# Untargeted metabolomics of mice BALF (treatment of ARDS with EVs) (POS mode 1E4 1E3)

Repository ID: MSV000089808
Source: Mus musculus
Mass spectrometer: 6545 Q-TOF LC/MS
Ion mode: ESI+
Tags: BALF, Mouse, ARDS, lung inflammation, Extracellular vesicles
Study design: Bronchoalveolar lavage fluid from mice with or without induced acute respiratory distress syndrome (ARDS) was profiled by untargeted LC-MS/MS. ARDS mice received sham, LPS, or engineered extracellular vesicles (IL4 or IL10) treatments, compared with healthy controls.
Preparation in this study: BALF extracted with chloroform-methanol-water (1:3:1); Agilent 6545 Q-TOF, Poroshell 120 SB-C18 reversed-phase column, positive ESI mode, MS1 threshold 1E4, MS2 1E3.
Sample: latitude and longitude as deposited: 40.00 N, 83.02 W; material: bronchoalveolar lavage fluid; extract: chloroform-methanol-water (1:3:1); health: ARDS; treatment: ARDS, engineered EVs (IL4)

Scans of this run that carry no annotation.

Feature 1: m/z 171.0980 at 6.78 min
-----
101.007 , 3
106.956 , 1
106.990 , 1
120.952 , 3
121.006 , 2
122.968 , 1
134.941 , 5
137.907 , 1
138.961 , 2
138.985 , 4
139.012 , 9
142.894 , 1
142.934 , 1
145.964 , 4
152.979 , 28
153.030 , 23
153.047 , 6
153.091 , 3
153.192 , 1
153.980 , 2
153.993 , 1
154.055 , 1
154.915 , 3
161.906 , 6
161.929 , 1
171.098 , 100
-----

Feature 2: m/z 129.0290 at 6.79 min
-----
51.940 , 4
55.052 , 4
55.934 , 10
56.941 , 22
56.964 , 3
64.976 , 8
68.981 , 11
76.998 , 18
79.012 , 4
84.960 , 32
85.013 , 3
88.950 , 9
97.003 , 100
100.953 , 2
109.023 , 4
112.930 , 2
-----

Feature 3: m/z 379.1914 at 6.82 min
-----
127.035 , 3
160.896 , 4
177.036 , 4
187.037 , 6
199.091 , 4
200.999 , 5
207.075 , 3
233.067 , 28
246.030 , 8
289.123 , 4
291.028 , 4
292.886 , 9
303.131 , 3
307.888 , 4
317.136 , 3
321.122 , 7
324.840 , 3
324.895 , 5
328.949 , 3
333.123 , 7
342.874 , 5
343.831 , 4
345.169 , 3
347.166 , 75
349.011 , 3
360.866 , 3
361.140 , 9
379.192 , 100
-----

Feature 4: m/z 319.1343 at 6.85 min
-----
88.034 , 4
95.086 , 4
111.041 , 4
135.027 , 4
155.004 , 4
170.019 , 3
171.046 , 6
191.101 , 3
195.932 , 4
198.942 , 2
224.884 , 3
247.890 , 3
254.886 , 2
254.930 , 5
255.897 , 2
256.771 , 3
261.881 , 4
264.857 , 5
267.921 , 4
268.919 , 14
281.172 , 3
282.876 , 6
286.127 , 4
287.110 , 100
287.186 , 3
288.111 , 4
300.841 , 3
319.136 , 66
-----

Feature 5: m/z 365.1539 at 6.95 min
-----
100.989 , 2
142.936 , 3
155.061 , 2
189.042 , 9
189.185 , 2
197.047 , 2
233.069 , 12
259.086 , 10
273.087 , 1
277.097 , 7
286.821 , 3
290.128 , 3
295.073 , 6
301.121 , 5
303.130 , 2
314.942 , 1
321.120 , 17
322.141 , 1
326.175 , 1
328.320 , 3
333.149 , 6
347.168 , 9
348.168 , 3
349.206 , 2
365.152 , 100
-----

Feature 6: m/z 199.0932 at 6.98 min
-----
84.960 , 21
85.004 , 1
100.895 , 7
106.974 , 2
120.949 , 16
121.010 , 10
121.032 , 3
121.956 , 7
122.967 , 14
138.958 , 4
148.956 , 20
150.962 , 31
150.995 , 1
152.906 , 4
166.940 , 24
166.958 , 48
167.056 , 4
180.922 , 4
180.975 , 19
190.854 , 11
199.093 , 100
-----

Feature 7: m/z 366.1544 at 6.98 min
-----
80.047 , 6
120.044 , 6
122.068 , 6
151.091 , 20
190.042 , 4
208.862 , 4
233.070 , 5
234.071 , 21
266.176 , 4
266.835 , 8
267.119 , 5
268.911 , 6
280.911 , 5
296.900 , 4
298.873 , 6
301.800 , 10
304.112 , 5
304.804 , 7
309.824 , 8
315.927 , 4
316.947 , 5
321.119 , 16
322.129 , 5
329.844 , 11
334.845 , 8
337.118 , 14
347.166 , 14
366.155 , 100
-----

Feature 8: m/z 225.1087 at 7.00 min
-----
53.013 , 9
84.962 , 19
86.020 , 14
91.986 , 49
100.990 , 10
111.076 , 14
118.944 , 16
132.902 , 29
136.010 , 15
145.906 , 32
145.926 , 4
160.934 , 31
163.939 , 20
164.894 , 20
167.065 , 47
172.930 , 30
176.997 , 45
178.914 , 26
178.945 , 30
180.066 , 13
188.935 , 20
189.051 , 20
192.938 , 26
196.998 , 4
206.903 , 22
207.219 , 4
207.779 , 8
225.109 , 100
-----

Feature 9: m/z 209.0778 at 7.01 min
-----
58.940 , 20
61.041 , 14
74.930 , 9
84.958 , 100
89.048 , 21
133.022 , 26
134.945 , 3
134.999 , 15
136.925 , 3
144.962 , 7
144.980 , 3
147.918 , 18
148.091 , 6
159.002 , 10
159.041 , 9
161.039 , 19
162.936 , 16
164.105 , 17
164.970 , 15
167.950 , 22
172.931 , 5
172.957 , 43
177.079 , 16
180.901 , 12
190.939 , 13
191.102 , 15
209.078 , 71
-----

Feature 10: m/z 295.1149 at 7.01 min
-----
84.962 , 3
111.005 , 3
126.101 , 4
129.020 , 4
145.016 , 3
147.029 , 10
162.039 , 16
172.859 , 4
204.915 , 2
207.099 , 19
214.943 , 2
216.999 , 2
223.090 , 4
226.896 , 4
226.955 , 3
230.955 , 11
231.099 , 4
237.069 , 5
237.103 , 3
240.935 , 2
244.886 , 5
244.921 , 14
244.971 , 4
249.977 , 3
258.875 , 9
259.957 , 10
263.016 , 4
295.114 , 100
-----

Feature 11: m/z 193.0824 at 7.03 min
-----
55.054 , 17
56.964 , 100
56.999 , 4
59.050 , 14
60.957 , 61
84.958 , 23
88.085 , 7
106.949 , 27
109.006 , 22
128.967 , 12
131.007 , 69
134.884 , 6
143.015 , 24
161.019 , 15
172.933 , 23
191.220 , 5
-----

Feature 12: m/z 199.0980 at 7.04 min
-----
68.979 , 11
69.072 , 8
84.959 , 44
98.986 , 24
100.992 , 19
104.955 , 10
115.052 , 23
115.969 , 36
120.953 , 55
133.005 , 16
135.018 , 22
135.079 , 10
137.035 , 7
138.965 , 100
138.998 , 7
140.140 , 32
146.911 , 24
150.964 , 42
152.908 , 23
154.948 , 8
155.970 , 36
162.937 , 24
166.959 , 66
168.979 , 18
180.970 , 10
181.015 , 9
181.971 , 6
190.996 , 19
-----
